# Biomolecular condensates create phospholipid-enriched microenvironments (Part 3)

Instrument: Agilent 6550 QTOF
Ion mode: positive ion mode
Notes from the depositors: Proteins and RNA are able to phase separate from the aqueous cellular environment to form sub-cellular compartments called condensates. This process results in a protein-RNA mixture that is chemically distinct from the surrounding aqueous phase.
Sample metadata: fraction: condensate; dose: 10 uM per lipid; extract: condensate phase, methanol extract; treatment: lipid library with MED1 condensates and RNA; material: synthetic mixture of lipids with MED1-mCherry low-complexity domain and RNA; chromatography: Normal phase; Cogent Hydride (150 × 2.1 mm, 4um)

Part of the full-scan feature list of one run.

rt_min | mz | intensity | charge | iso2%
2.85 | 195.124 | 4.2e5 | 1 | -
2.85 | 260.167 | 4.4e4 | - | -
2.85 | 217.106 | 4.1e4 | - | -
2.90 | 310.205 | 3.2e5 | - | -
2.92 | 415.219 | 3.9e4 | - | -
2.93 | 221.128 | 7.0e4 | - | -
2.93 | 132.076 | 5.3e4 | - | -
2.93 | 209.129 | 4.8e4 | - | -
3.06 | 139.062 | 3.3e5 | - | -
3.06 | 121.051 | 2.1e5 | - | -
3.08 | 259.142 | 5.5e4 | - | -
3.08 | 223.216 | 4.0e4 | - | -
3.11 | 235.104 | 2.1e5 | - | -
3.21 | 292.125 | 4.6e4 | - | -
3.31 | 239.159 | 5.7e5 | 1 | -
3.31 | 256.186 | 1.7e5 | 1 | -
3.31 | 245.123 | 4.2e4 | - | -
3.33 | 261.141 | 5.0e4 | - | -
3.35 | 293.111 | 1.6e7 | 1 | 2
3.35 | 159.087 | 1.0e5 | - | -
3.35 | 277.200 | 5.8e4 | - | -
3.35 | 247.103 | 5.2e4 | - | -
3.35 | 129.076 | 4.3e4 | - | -
3.36 | 189.098 | 3.1e5 | - | -
3.36 | 187.082 | 1.4e5 | - | -
3.36 | 131.092 | 7.0e4 | - | -
3.36 | 220.181 | 4.4e4 | - | -
3.43 | 930.191 | 4.7e4 | 1 | -
3.49 | 112.064 | 4.1e4 | - | -
3.64 | 60.044 | 4.3e4 | - | -
3.84 | 227.176 | 1.2e5 | 1 | -
3.84 | 247.093 | 6.0e4 | - | -
3.86 | 300.203 | 5.0e5 | 1 | -
3.86 | 283.176 | 3.0e5 | 1 | -
3.89 | 143.082 | 7.1e4 | - | -
3.91 | 159.077 | 1.2e5 | - | -
3.91 | 220.170 | 4.9e4 | - | -
3.92 | 293.100 | 1.7e7 | 1 | 2
3.92 | 189.088 | 3.6e5 | - | -
3.92 | 131.082 | 8.5e4 | - | -
3.94 | 187.072 | 1.6e5 | - | -
3.94 | 132.066 | 5.5e4 | - | -
4.32 | 208.118 | 6.5e4 | - | -
4.32 | 129.066 | 4.6e4 | - | -
4.55 | 345.232 | 9.6e4 | - | -
4.57 | 327.202 | 9.7e4 | - | -
4.60 | 344.229 | 5.6e5 | - | -
4.68 | 196.064 | 9.9e4 | - | -
4.73 | 160.061 | 1.5e5 | - | -
4.93 | 265.140 | 7.6e4 | - | -
5.28 | 744.555 | 4.4e4 | 1 | -
5.35 | 388.255 | 3.7e5 | 1 | -
5.38 | 716.524 | 6.7e4 | 1 | -
5.41 | 498.283 | 5.2e4 | - | -
5.43 | 294.205 | 1.3e5 | - | -
5.50 | 292.115 | 7.9e4 | - | -
5.79 | 571.430 | 4.9e4 | 2 | -
5.94 | 294.209 | 1.3e5 | - | -
5.96 | 432.281 | 2.5e5 | 1 | -
6.19 | 593.443 | 6.2e4 | 2 | -
6.24 | 321.130 | 1.9e5 | 1 | -
6.39 | 139.050 | 5.0e4 | - | -
6.49 | 476.307 | 2.0e5 | 1 | -
6.50 | 266.212 | 5.0e4 | - | -
6.52 | 615.457 | 8.0e4 | 2 | -
6.55 | 219.175 | 5.0e4 | - | -
6.65 | 453.344 | 9.2e4 | 1 | -
6.83 | 637.470 | 8.2e4 | 2 | -
6.83 | 604.354 | 3.8e4 | - | -
6.90 | 608.429 | 5.0e4 | - | -
6.97 | 520.334 | 1.4e5 | 1 | -
7.15 | 659.483 | 7.3e4 | 2 | -
7.17 | 921.244 | 1.0e5 | 1 | -
7.17 | 317.057 | 6.8e4 | - | -
7.22 | 134.081 | 6.2e4 | - | -
7.30 | 454.293 | 8.1e4 | 1 | -
7.37 | 279.207 | 2.6e5 | 1 | -
7.41 | 564.359 | 1.1e5 | 1 | -
7.41 | 681.496 | 7.5e4 | 2 | -
7.48 | 166.086 | 8.0e4 | - | -
7.58 | 235.093 | 4.1e5 | 1 | -
7.61 | 182.081 | 4.8e4 | - | -
7.68 | 371.077 | 1.0e5 | 1 | -
7.70 | 295.202 | 6.6e4 | - | -
7.70 | 703.509 | 6.1e4 | 2 | -
7.79 | 468.309 | 5.9e4 | 1 | -
7.84 | 608.386 | 7.7e4 | 1 | -
7.86 | 277.192 | 1.8e6 | 1 | -
7.88 | 194.103 | 4.1e6 | 1 | 1
7.88 | 399.359 | 4.8e4 | 1 | -
7.88 | 148.097 | 4.3e4 | - | -
7.91 | 725.522 | 4.3e4 | 2 | -
8.06 | 371.327 | 1.5e5 | 1 | -
8.14 | 176.056 | 3.2e5 | 1 | -
8.14 | 190.072 | 1.9e5 | 1 | -
8.14 | 130.050 | 5.8e4 | - | -
8.14 | 102.055 | 4.8e4 | - | -
8.16 | 294.179 | 2.0e5 | - | -
8.16 | 132.102 | 1.2e5 | - | -
8.16 | 351.228 | 7.5e4 | - | -
